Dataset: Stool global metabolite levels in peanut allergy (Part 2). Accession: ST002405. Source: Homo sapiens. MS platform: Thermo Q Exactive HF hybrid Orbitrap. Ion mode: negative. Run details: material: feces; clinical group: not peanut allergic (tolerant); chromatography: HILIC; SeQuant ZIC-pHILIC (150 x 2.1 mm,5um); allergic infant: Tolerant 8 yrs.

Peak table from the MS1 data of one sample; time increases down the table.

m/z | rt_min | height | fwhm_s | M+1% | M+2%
148.0751 | 8.33 | 2.1e5 | 17 | - | -
293.1144 | 8.33 | 1.8e5 | 18 | - | -
259.0724 | 8.33 | 1.5e5 | 17 | - | -
149.0715 | 8.33 | 1.2e5 | 14 | - | -
143.0343 | 8.33 | 6.4e4 | 16 | - | -
150.0475 | 8.33 | 5.5e4 | 24 | - | -
225.0072 | 8.33 | 5.5e4 | 13 | - | -
215.0922 | 8.33 | 5.5e4 | 22 | - | -
182.0456 | 8.33 | 5.5e4 | 14 | - | -
306.0874 | 8.33 | 5.0e4 | 16 | - | -
217.1079 | 8.36 | 2.8e5 | 15 | 9 | -
100.0395 | 8.36 | 2.6e5 | 25 | - | -
207.0870 | 8.36 | 1.5e5 | 19 | - | -
205.0351 | 8.36 | 1.2e5 | 29 | - | -
125.0349 | 8.36 | 1.0e5 | 18 | - | -
189.0338 | 8.36 | 6.2e4 | 17 | - | -
323.0620 | 8.36 | 6.1e4 | 37 | - | -
238.0716 | 8.36 | 6.1e4 | 22 | - | -
175.0243 | 8.38 | 1.6e5 | 18 | - | -
260.1139 | 8.38 | 1.1e5 | 33 | - | -
197.0816 | 8.38 | 4.7e4 | 8 | - | -
91.0390 | 8.42 | 1.9e5 | 12 | - | -
289.0929 | 8.42 | 1.1e5 | 29 | - | -
201.1241 | 8.42 | 9.3e4 | 15 | - | -
147.0658 | 8.42 | 8.7e4 | 21 | - | -
131.0708 | 8.42 | 7.0e4 | 14 | - | -
239.1036 | 8.42 | 5.2e4 | 17 | - | -
299.1248 | 8.42 | 5.0e4 | 23 | - | -
267.1087 | 8.42 | 4.9e4 | 38 | - | -
103.0391 | 8.42 | 4.5e4 | 21 | - | -
839.3395 | 8.43 | 1.3e5 | 44 | 53 | -
201.0513 | 8.43 | 1.1e5 | 15 | - | -
304.1041 | 8.43 | 7.6e4 | 21 | - | -
243.0508 | 8.43 | 5.4e4 | 28 | - | -
101.0234 | 8.46 | 2.5e5 | 21 | - | -
115.0756 | 8.46 | 1.4e5 | 35 | - | -
133.0863 | 8.46 | 7.2e4 | 14 | - | -
136.0398 | 8.46 | 5.6e4 | 21 | - | -
99.0079 | 8.46 | 5.3e4 | 10 | - | -
161.0086 | 8.48 | 2.7e5 | 13 | - | -
113.0348 | 8.48 | 1.8e5 | 14 | - | -
245.1142 | 8.48 | 9.6e4 | 20 | - | -
317.0877 | 8.48 | 7.0e4 | 18 | - | -
257.0668 | 8.48 | 6.2e4 | 30 | - | -
363.1083 | 8.48 | 5.9e4 | 18 | - | -
72.9919 | 8.48 | 5.7e4 | 17 | - | -
215.0668 | 8.48 | 5.3e4 | 22 | - | -
108.0446 | 8.48 | 5.2e4 | 13 | - | -
228.0624 | 8.48 | 4.7e4 | 17 | - | -
283.0784 | 8.51 | 3.0e5 | 19 | - | -
171.0658 | 8.51 | 2.1e5 | 16 | - | -
261.0616 | 8.51 | 1.8e5 | 16 | - | -
189.0876 | 8.51 | 1.3e5 | 24 | - | -
310.0795 | 8.51 | 1.3e5 | 14 | - | -
121.0496 | 8.51 | 1.2e5 | 10 | - | -
378.1151 | 8.51 | 8.1e4 | 14 | - | -
212.0408 | 8.51 | 6.7e4 | 24 | - | -
142.0503 | 8.51 | 6.1e4 | 26 | - | -
246.0439 | 8.51 | 5.9e4 | 15 | - | -
181.0866 | 8.51 | 5.3e4 | 18 | - | -
197.0121 | 8.51 | 4.6e4 | 14 | - | -
351.0742 | 8.51 | 4.5e4 | 10 | - | -
345.0687 | 8.53 | 2.0e5 | 14 | 14 | -
253.0718 | 8.53 | 7.5e4 | 14 | - | -
120.5514 | 8.53 | 5.5e4 | 7 | - | -
117.0549 | 8.53 | 5.2e4 | 17 | - | -
400.1456 | 8.53 | 4.4e4 | 17 | - | -
214.0215 | 8.56 | 2.7e5 | 25 | - | -
235.0390 | 8.56 | 9.1e4 | 19 | - | -
198.0404 | 8.56 | 7.9e4 | 21 | - | -
150.5856 | 8.56 | 7.5e4 | 17 | - | -
219.0773 | 8.56 | 6.6e4 | 22 | - | -
117.0185 | 8.56 | 5.1e4 | 12 | - | -
275.1135 | 8.56 | 5.0e4 | 16 | - | -
215.0558 | 8.58 | 2.8e5 | 15 | - | -
228.0987 | 8.58 | 2.8e5 | 34 | - | -
323.0300 | 8.58 | 1.3e5 | 13 | - | -
121.0499 | 8.58 | 1.3e5 | 10 | - | -
129.0550 | 8.58 | 1.2e5 | 18 | - | -
277.1291 | 8.58 | 1.2e5 | 17 | - | -
372.1158 | 8.58 | 1.0e5 | 17 | - | -
261.0991 | 8.58 | 9.6e4 | 14 | - | -
220.0824 | 8.58 | 9.0e4 | 21 | - | -
130.1139 | 8.58 | 8.1e4 | 17 | - | -
414.1252 | 8.58 | 7.9e4 | 13 | - | -
245.1504 | 8.58 | 7.5e4 | 26 | - | -
294.1192 | 8.58 | 7.1e4 | 22 | - | -
190.0713 | 8.58 | 6.5e4 | 42 | - | -
331.0895 | 8.58 | 6.2e4 | 21 | - | -
189.0400 | 8.58 | 5.9e4 | 51 | - | -
306.1194 | 8.58 | 5.5e4 | 41 | - | -
397.1868 | 8.58 | 5.4e4 | 17 | - | -
142.0504 | 8.58 | 5.1e4 | 11 | - | -
128.0710 | 8.58 | 5.0e4 | 15 | - | -
341.1965 | 8.58 | 4.6e4 | 7 | - | -
96.9765 | 8.58 | 4.5e4 | 36 | - | -
343.0892 | 8.58 | 4.5e4 | 10 | - | -
235.0084 | 8.60 | 2.2e5 | 17 | - | -
305.0877 | 8.60 | 2.1e5 | 37 | - | -
621.2612 | 8.60 | 2.0e5 | 23 | - | -
325.0415 | 8.60 | 1.6e5 | 14 | - | -
333.0955 | 8.60 | 1.4e5 | 14 | - | -
272.0779 | 8.60 | 1.2e5 | 15 | - | -
151.4670 | 8.60 | 7.1e4 | 17 | - | -
291.0723 | 8.60 | 6.2e4 | 38 | - | -
198.0890 | 8.60 | 5.5e4 | 10 | - | -
129.0184 | 8.60 | 5.3e4 | 24 | - | -
135.0444 | 8.60 | 5.0e4 | 13 | - | -
117.0186 | 8.60 | 4.9e4 | 10 | - | -
188.0672 | 8.60 | 4.8e4 | 14 | - | -
305.1352 | 8.62 | 1.2e5 | 15 | - | -
203.0669 | 8.62 | 7.5e4 | 21 | - | -
108.0191 | 8.62 | 5.6e4 | 19 | - | -
239.0923 | 8.62 | 5.5e4 | 25 | - | -
137.1039 | 8.62 | 5.5e4 | 15 | - | -
129.0188 | 8.62 | 5.2e4 | 23 | - | -
101.0235 | 8.65 | 1.8e5 | 43 | - | -
91.0389 | 8.65 | 1.5e5 | 13 | - | -
214.0829 | 8.65 | 1.4e5 | 14 | - | -
261.1343 | 8.65 | 1.4e5 | 15 | 7 | -
341.1450 | 8.65 | 1.0e5 | 15 | - | -
253.0828 | 8.65 | 9.1e4 | 17 | - | -
131.0707 | 8.65 | 7.5e4 | 29 | - | -
229.0826 | 8.65 | 7.0e4 | 15 | - | -
347.0630 | 8.65 | 6.4e4 | 13 | - | -
244.1189 | 8.65 | 5.9e4 | 23 | - | -
246.0983 | 8.67 | 1.6e5 | 20 | - | -
133.0864 | 8.67 | 7.4e4 | 18 | - | -
93.5458 | 8.67 | 7.4e4 | 18 | - | -
193.0500 | 8.67 | 7.3e4 | 14 | - | -
223.0608 | 8.67 | 6.1e4 | 12 | - | -
397.1347 | 8.67 | 5.8e4 | 47 | - | -
251.0561 | 8.67 | 5.6e4 | 15 | - | -
92.0206 | 8.67 | 5.1e4 | 43 | - | -
143.0343 | 8.67 | 4.5e4 | 18 | - | -
223.0820 | 8.70 | 2.2e5 | 38 | - | -
121.0287 | 8.70 | 1.3e5 | 14 | - | -
231.0506 | 8.70 | 9.5e4 | 24 | - | -
87.0077 | 8.70 | 7.6e4 | 17 | - | -
108.0195 | 8.70 | 7.6e4 | 13 | - | -
96.9688 | 8.70 | 6.0e4 | 30 | - | -
301.1404 | 8.70 | 6.0e4 | 19 | - | -
123.0551 | 8.70 | 5.8e4 | 17 | - | -
171.0406 | 8.72 | 2.0e5 | 14 | - | -
459.1189 | 8.72 | 1.8e5 | 14 | 25 | -
172.0610 | 8.72 | 9.5e4 | 17 | - | -
181.0362 | 8.72 | 7.8e4 | 12 | - | -
387.1086 | 8.72 | 5.8e4 | 21 | - | -
622.2645 | 8.72 | 5.7e4 | 20 | - | -
180.0522 | 8.72 | 5.6e4 | 18 | - | -
232.5769 | 8.72 | 5.4e4 | 15 | - | -
219.0983 | 8.72 | 4.6e4 | 34 | - | -
191.0193 | 8.74 | 9.0e4 | 21 | - | -
95.9793 | 8.76 | 6.4e4 | 30 | - | -
455.1768 | 8.78 | 2.7e5 | 19 | 21 | 3
232.0824 | 8.78 | 1.8e5 | 17 | 12 | -
115.0756 | 8.78 | 1.5e5 | 18 | - | -
129.0550 | 8.78 | 7.1e4 | 8 | - | -
403.1106 | 8.78 | 6.8e4 | 13 | - | -
437.1664 | 8.81 | 2.1e5 | 17 | - | -
201.0877 | 8.81 | 1.9e5 | 23 | - | -
154.0364 | 8.81 | 1.6e5 | 17 | - | -
121.0287 | 8.81 | 1.4e5 | 27 | - | -
125.0350 | 8.81 | 1.4e5 | 19 | - | -
131.0342 | 8.81 | 1.1e5 | 18 | - | -
273.1091 | 8.81 | 6.7e4 | 49 | - | -
115.0393 | 8.81 | 5.6e4 | 17 | - | -
137.0352 | 8.81 | 4.9e4 | 19 | - | -
175.0720 | 8.83 | 1.6e5 | 14 | - | -
363.1199 | 8.83 | 1.2e5 | 16 | 34 | -
127.0393 | 8.83 | 8.2e4 | 21 | - | -
351.1296 | 8.83 | 6.0e4 | 19 | - | -
116.0345 | 8.83 | 4.5e4 | 11 | - | -
193.0504 | 8.83 | 4.5e4 | 8 | - | -
275.1250 | 8.86 | 1.4e5 | 15 | - | -
177.0764 | 8.86 | 9.7e4 | 21 | - | -
153.0722 | 8.86 | 6.0e4 | 11 | - | -
172.0613 | 8.86 | 5.7e4 | 8 | - | -
186.0768 | 8.86 | 5.1e4 | 18 | - | -
182.0455 | 8.88 | 2.8e5 | 16 | - | -
197.0121 | 8.88 | 1.8e5 | 15 | - | -
305.0516 | 8.88 | 1.5e5 | 18 | 13 | -
133.0500 | 8.88 | 1.3e5 | 13 | - | -
88.0392 | 8.88 | 1.0e5 | 22 | - | -
133.0864 | 8.88 | 8.9e4 | 15 | - | -
150.0555 | 8.88 | 7.5e4 | 19 | - | -
190.0720 | 8.88 | 7.0e4 | 35 | - | -
129.0550 | 8.88 | 6.5e4 | 15 | - | -
252.0875 | 8.88 | 5.2e4 | 34 | - | -
151.0387 | 8.88 | 5.1e4 | 7 | - | -
92.0208 | 8.88 | 4.6e4 | 36 | - | -
150.0418 | 8.90 | 1.3e5 | 12 | - | -
193.0972 | 8.90 | 1.2e5 | 12 | 17 | -
204.0872 | 8.90 | 9.9e4 | 27 | - | -
387.2025 | 8.90 | 9.9e4 | 21 | 19 | -
278.1246 | 8.90 | 7.3e4 | 13 | - | -
204.0301 | 8.90 | 6.2e4 | 23 | - | -
150.9926 | 8.90 | 5.0e4 | 5 | - | -
219.0507 | 8.92 | 2.7e5 | 34 | 9 | -
243.1461 | 8.92 | 2.0e5 | 17 | 8 | -
